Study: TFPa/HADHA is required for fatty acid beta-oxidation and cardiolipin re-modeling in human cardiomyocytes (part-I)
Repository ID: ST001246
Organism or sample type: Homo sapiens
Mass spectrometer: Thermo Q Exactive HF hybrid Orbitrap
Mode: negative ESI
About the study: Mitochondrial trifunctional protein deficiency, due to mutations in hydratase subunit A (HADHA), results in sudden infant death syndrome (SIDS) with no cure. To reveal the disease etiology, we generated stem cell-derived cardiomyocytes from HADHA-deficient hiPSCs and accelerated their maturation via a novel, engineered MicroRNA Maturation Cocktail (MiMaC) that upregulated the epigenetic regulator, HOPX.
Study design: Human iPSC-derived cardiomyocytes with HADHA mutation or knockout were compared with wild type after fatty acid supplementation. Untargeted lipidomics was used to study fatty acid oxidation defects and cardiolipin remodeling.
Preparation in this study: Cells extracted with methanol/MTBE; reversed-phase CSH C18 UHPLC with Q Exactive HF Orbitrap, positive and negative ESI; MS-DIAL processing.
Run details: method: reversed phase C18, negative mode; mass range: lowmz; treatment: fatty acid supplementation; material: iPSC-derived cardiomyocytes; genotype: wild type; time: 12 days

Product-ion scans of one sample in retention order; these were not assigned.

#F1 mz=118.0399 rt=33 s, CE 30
118.0401 (100)
100.9244 (87)
91.0290 (54)
113.9594 (12)

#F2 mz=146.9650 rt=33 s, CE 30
118.9835 (100)
94.1174 (98)
76.9281 (97)
108.0893 (95)
97.0285 (94)
72.0886 (86)
90.9785 (83)
77.9489 (82)
110.0152 (81)
98.0182 (80)

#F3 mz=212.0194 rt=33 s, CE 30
148.1122 (100)
146.0966 (49)
141.0004 (30)
92.0494 (28)
136.0428 (20)
156.0113 (17)

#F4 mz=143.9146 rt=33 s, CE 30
99.9246 (100)
143.9148 (7)

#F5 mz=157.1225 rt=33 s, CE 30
157.1225 (100)
113.9251 (25)
98.9380 (8)
130.0401 (2)
114.9328 (1)
116.0242 (1)
93.0533 (1)
91.0288 (1)
89.0128 (1)
115.9190 (1)

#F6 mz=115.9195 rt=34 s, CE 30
115.9196 (100)
89.0135 (41)
99.9246 (14)

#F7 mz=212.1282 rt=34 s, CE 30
148.1122 (100)
146.0965 (43)
141.0005 (31)
92.0493 (24)
156.0114 (21)
136.0427 (19)

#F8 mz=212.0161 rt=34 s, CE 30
148.1122 (100)
146.0966 (50)
92.0494 (30)
141.0004 (29)
156.0115 (21)
136.0428 (20)
212.0134 (7)

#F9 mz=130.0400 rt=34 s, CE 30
130.0404 (100)
89.0136 (17)
70.9173 (10)

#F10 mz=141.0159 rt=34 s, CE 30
141.0186 (100)
86.7683 (59)

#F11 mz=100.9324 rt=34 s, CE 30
100.9323 (100)
87.5579 (1)
70.7139 (1)

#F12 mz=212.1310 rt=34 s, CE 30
148.1122 (100)
146.0966 (48)
92.0493 (33)
141.0007 (27)
136.0428 (23)
156.0116 (20)
134.0272 (7)

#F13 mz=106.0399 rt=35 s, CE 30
106.0399 (100)
80.5978 (3)
90.1716 (3)
100.3690 (3)
72.0583 (2)

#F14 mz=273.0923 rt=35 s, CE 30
273.0923 (100)
93.0333 (78)
271.0774 (2)
92.9270 (2)

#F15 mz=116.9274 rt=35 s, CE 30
116.9272 (100)
99.9246 (22)
90.0083 (1)
73.0282 (1)

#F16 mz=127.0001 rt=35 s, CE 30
98.8289 (100)

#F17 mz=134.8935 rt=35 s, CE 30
134.8936 (100)
115.5849 (2)
85.1857 (1)
99.6803 (1)
105.0494 (1)

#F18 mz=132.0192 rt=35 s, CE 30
77.0130 (100)
91.0285 (71)
113.6904 (50)

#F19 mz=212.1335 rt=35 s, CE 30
148.1122 (100)
146.0965 (48)
141.0004 (29)
92.0493 (27)
136.0427 (21)
156.0115 (20)

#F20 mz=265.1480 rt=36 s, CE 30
265.1482 (100)
96.9589 (34)
217.6574 (1)

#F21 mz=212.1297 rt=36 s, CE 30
148.1122 (100)
146.0966 (45)
141.0005 (28)
92.0494 (28)
136.0426 (22)
156.0114 (19)

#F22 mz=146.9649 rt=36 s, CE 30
140.5680 (100)

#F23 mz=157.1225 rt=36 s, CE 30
157.1225 (100)
113.9251 (33)
98.9380 (10)
130.0398 (4)
89.0131 (3)
114.9329 (3)
116.0247 (3)
91.0290 (1)
93.0527 (1)
115.9196 (1)

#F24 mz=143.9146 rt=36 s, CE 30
99.9245 (100)
143.9148 (14)

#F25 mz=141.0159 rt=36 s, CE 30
141.0193 (100)
79.7118 (64)
78.1852 (64)

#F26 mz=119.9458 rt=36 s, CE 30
106.7785 (100)
87.6363 (89)

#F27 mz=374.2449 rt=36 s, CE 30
374.2448 (100)
374.1309 (1)
374.3324 (1)
374.3924 (1)
374.1550 (1)

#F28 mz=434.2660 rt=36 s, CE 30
374.2449 (100)

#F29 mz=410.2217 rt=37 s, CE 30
213.6239 (100)
374.2443 (49)
83.1455 (11)
72.4218 (11)

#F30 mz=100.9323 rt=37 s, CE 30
100.9323 (100)
81.1732 (1)

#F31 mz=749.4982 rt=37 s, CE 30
374.2450 (100)

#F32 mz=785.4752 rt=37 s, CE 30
213.8313 (100)
410.2207 (45)
445.1154 (15)
332.7298 (14)
374.2466 (14)
192.0214 (13)
305.8695 (12)
339.2890 (12)
110.0320 (11)

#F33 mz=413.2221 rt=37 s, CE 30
127.0001 (100)
393.2301 (98)
375.2494 (76)
260.1871 (62)
224.1956 (61)

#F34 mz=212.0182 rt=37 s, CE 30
148.1122 (100)
146.0966 (48)
141.0004 (31)
92.0493 (27)
136.0426 (23)
156.0112 (20)
134.0266 (7)

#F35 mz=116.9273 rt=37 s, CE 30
116.9273 (100)
99.9246 (24)
90.0083 (1)

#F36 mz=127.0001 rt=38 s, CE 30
84.1870 (100)
71.6964 (88)

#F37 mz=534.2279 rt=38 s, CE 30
115.9196 (100)
158.9742 (43)
100.9323 (38)
70.9188 (5)
278.2907 (5)
118.8715 (5)
180.1333 (4)

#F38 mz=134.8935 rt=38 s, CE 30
134.8935 (100)
99.9248 (2)

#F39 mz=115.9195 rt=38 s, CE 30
115.9195 (100)
89.0133 (51)
99.9249 (14)

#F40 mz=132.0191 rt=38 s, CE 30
77.0130 (100)
91.0284 (67)
91.8996 (43)

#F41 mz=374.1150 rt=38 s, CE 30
374.2449 (100)
374.3558 (1)
374.1304 (1)
374.3318 (1)
374.1559 (1)
374.1036 (1)

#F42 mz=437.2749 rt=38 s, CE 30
377.2537 (100)
213.2118 (72)
375.2476 (36)
213.1875 (19)
376.2507 (17)
304.2474 (10)
162.0392 (9)
395.4288 (9)
142.1525 (8)
118.0999 (8)

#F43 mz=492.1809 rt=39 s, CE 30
116.9274 (100)
99.9243 (5)
77.0694 (3)
367.3660 (3)
168.9731 (3)

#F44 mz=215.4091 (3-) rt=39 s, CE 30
149.1156 (100)
147.0992 (53)
220.7795 (15)
288.6754 (14)
169.4300 (13)
182.7074 (13)
439.1551 (13)
189.3785 (12)
277.1477 (12)
179.4402 (12)

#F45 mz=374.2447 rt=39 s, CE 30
374.2450 (100)
93.5586 (1)

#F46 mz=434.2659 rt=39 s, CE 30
374.2450 (100)

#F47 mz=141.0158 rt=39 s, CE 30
141.0195 (100)
135.6631 (22)
92.3023 (20)

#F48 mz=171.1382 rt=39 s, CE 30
171.1382 (100)
144.0191 (2)
144.0558 (1)
99.9244 (1)
88.9867 (1)
150.9350 (1)

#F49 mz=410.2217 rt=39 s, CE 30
374.2472 (100)
166.0511 (82)
304.2298 (79)
91.8902 (72)
338.7193 (70)

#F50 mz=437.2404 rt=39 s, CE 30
377.2507 (100)
120.7495 (49)
112.4019 (48)
142.9029 (48)
86.3894 (46)
79.6521 (46)
141.6094 (45)

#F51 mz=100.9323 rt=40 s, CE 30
100.9323 (100)
99.9246 (69)
100.9665 (1)

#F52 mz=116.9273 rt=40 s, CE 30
116.9273 (100)
99.9245 (21)

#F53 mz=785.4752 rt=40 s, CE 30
215.1467 (100)
311.8452 (19)
304.2414 (18)
230.8626 (18)
259.7457 (17)
141.1259 (17)

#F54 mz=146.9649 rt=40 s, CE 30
99.1575 (100)
95.8065 (95)

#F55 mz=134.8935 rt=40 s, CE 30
134.8935 (100)
99.9246 (2)
104.8253 (1)

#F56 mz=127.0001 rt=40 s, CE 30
81.7469 (100)
123.1951 (93)

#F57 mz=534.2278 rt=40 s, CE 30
115.9196 (100)
158.9744 (60)
100.9322 (34)
220.7878 (6)
392.3901 (5)
107.8810 (5)
201.9165 (4)
506.3200 (4)
330.8751 (4)
220.7680 (4)

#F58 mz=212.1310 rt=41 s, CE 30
148.1122 (100)
146.0965 (47)
141.0005 (30)
92.0493 (29)
156.0114 (22)
136.0427 (22)

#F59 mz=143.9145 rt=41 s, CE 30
99.9246 (100)
143.9149 (14)

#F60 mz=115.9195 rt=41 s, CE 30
115.9196 (100)
89.0133 (61)
99.9244 (29)
74.9817 (7)
70.0439 (7)
79.0397 (7)

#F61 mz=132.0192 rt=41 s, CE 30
77.0133 (100)
91.0288 (78)
73.6386 (48)
120.2668 (41)
73.2982 (39)

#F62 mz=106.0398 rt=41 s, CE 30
106.0399 (100)
82.0259 (3)
83.1332 (3)
92.8443 (3)

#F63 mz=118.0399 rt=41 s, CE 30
118.0397 (100)
100.9246 (78)
91.0287 (19)
85.9606 (9)

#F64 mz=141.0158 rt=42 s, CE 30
114.0084 (100)
109.1345 (83)

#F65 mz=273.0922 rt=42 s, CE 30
93.0333 (100)
273.0923 (86)

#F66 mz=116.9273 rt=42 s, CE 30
116.9272 (100)
99.9246 (22)

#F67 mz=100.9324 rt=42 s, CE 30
100.9322 (100)
71.9983 (1)

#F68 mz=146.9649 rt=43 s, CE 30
73.4569 (100)
121.5844 (97)

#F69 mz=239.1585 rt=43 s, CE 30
239.1587 (100)
92.9266 (1)
194.9053 (1)
116.9277 (1)
116.9706 (1)
81.9781 (1)
98.8951 (1)

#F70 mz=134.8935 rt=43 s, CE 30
134.8936 (100)
99.9245 (2)
104.9060 (1)
80.0151 (1)

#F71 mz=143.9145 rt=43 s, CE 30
99.9245 (100)
143.9145 (11)

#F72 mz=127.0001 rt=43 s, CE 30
91.2970 (100)
82.8782 (97)
87.6198 (91)
119.2854 (90)

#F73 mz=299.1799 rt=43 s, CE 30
239.1586 (100)
217.0024 (8)
220.7671 (4)
184.0429 (2)

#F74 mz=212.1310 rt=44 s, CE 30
148.1122 (100)
146.0965 (45)
141.0004 (34)
92.0494 (28)
136.0429 (22)
156.0116 (16)

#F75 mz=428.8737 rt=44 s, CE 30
391.2441 (100)
214.0715 (92)
102.0543 (12)

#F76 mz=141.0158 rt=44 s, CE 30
141.0197 (100)
98.9648 (30)
95.0111 (26)

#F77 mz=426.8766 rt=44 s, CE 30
391.2421 (100)
304.2435 (16)
73.0541 (11)
142.8940 (9)

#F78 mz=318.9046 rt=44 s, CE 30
220.7761 (100)
147.2403 (87)
70.2587 (87)
219.6072 (81)
225.9870 (80)
70.9976 (79)
152.7261 (78)

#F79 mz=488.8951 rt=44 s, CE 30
325.1838 (100)
424.0385 (28)
339.2021 (27)
334.2147 (26)
424.1064 (26)
155.1522 (25)

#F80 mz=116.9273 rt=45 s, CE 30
116.9272 (100)
99.9246 (23)
90.0085 (1)

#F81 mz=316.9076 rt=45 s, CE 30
304.2478 (100)
127.0000 (76)
211.8056 (67)
111.0170 (59)

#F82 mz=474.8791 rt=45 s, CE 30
220.7707 (100)
78.4494 (72)
154.7042 (65)
155.9373 (60)
193.4743 (59)
85.2439 (53)

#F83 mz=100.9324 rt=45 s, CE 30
100.9322 (100)
95.8721 (1)

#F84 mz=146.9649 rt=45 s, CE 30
111.6792 (100)
81.8770 (83)

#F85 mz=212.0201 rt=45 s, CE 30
148.1122 (100)
146.0966 (48)
141.0004 (31)
92.0493 (30)
156.0115 (21)
136.0427 (19)
134.0270 (6)

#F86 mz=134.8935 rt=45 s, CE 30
134.8936 (100)
99.9244 (1)

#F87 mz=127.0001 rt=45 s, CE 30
99.6244 (100)
70.6483 (96)
74.8687 (96)
98.3473 (91)
125.2646 (89)
96.0294 (89)
85.6534 (82)

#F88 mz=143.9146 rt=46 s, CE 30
99.9246 (100)
143.9148 (12)

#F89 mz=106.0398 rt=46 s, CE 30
106.0398 (100)
79.0288 (3)

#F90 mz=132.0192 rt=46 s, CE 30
77.0133 (100)
115.4469 (42)
84.3441 (41)
125.2664 (41)

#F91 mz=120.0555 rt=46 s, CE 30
120.0557 (100)
79.0287 (7)
99.9243 (6)

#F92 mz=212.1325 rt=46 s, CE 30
148.1122 (100)
146.0965 (42)
141.0005 (30)
92.0493 (27)
156.0115 (22)
136.0427 (18)
212.1362 (8)

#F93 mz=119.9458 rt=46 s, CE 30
70.1538 (100)
88.6520 (91)
74.2048 (87)

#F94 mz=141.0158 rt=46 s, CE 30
141.0195 (100)
77.8129 (23)
97.7062 (19)

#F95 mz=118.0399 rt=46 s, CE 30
118.0397 (100)
100.9250 (84)
91.0288 (41)

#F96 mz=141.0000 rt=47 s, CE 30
114.0086 (100)
109.9001 (67)

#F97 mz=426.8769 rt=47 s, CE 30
213.2154 (100)
304.2414 (16)
196.7946 (11)
322.8933 (11)
270.7742 (9)

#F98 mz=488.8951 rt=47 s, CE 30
215.0173 (100)
190.8336 (18)
90.9838 (15)
392.9677 (14)
122.9311 (14)
79.0042 (14)

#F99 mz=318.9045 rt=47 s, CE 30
217.6269 (100)
217.6461 (79)
112.7852 (65)
70.6078 (59)

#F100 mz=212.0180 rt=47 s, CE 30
148.1121 (100)
146.0965 (49)
92.0494 (28)
141.0006 (27)
136.0426 (20)
156.0115 (19)

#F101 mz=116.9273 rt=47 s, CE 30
116.9272 (100)
99.9246 (23)
90.0086 (1)

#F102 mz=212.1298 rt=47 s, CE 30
148.1121 (100)
146.0965 (45)
141.0004 (32)
92.0493 (32)
136.0425 (26)
156.0115 (20)

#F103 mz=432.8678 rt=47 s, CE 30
220.7605 (100)
387.9887 (44)
284.6373 (44)
120.3385 (41)
101.6539 (40)
179.6344 (39)
173.2140 (38)
85.5991 (37)

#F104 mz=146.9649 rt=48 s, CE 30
119.9284 (100)
116.3015 (88)
137.1373 (87)

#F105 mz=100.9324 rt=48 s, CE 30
100.9326 (100)
89.0873 (2)

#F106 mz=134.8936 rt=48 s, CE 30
134.8936 (100)
99.9242 (2)

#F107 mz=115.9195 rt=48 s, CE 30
115.9196 (100)
89.0132 (36)
99.9242 (27)
79.0780 (7)

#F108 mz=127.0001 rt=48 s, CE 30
88.5493 (100)

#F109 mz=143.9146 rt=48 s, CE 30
99.9246 (100)
143.9145 (10)
101.9725 (2)

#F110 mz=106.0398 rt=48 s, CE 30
106.0398 (100)
99.5073 (2)

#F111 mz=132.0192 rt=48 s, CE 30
91.0288 (100)
77.0131 (74)
110.8214 (45)
110.4288 (39)

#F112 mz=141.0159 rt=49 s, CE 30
141.0192 (100)
114.0086 (63)
130.6965 (46)

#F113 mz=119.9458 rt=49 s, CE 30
120.0555 (100)
119.9237 (22)
120.0193 (9)
120.0286 (6)

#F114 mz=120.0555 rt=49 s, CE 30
120.0556 (100)
97.6666 (5)
76.7912 (5)
113.1695 (5)
71.3708 (4)

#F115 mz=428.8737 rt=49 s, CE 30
264.9252 (100)
213.2655 (82)
122.0986 (76)
345.3148 (74)
75.9374 (69)

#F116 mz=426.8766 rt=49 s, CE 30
180.9254 (100)
262.9296 (95)
124.1222 (73)
98.9926 (65)
103.9253 (64)
207.1028 (61)
183.0774 (60)

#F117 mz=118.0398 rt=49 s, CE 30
118.0398 (100)
100.9247 (86)
91.0289 (47)

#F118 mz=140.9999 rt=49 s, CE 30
88.8891 (100)
114.0088 (98)
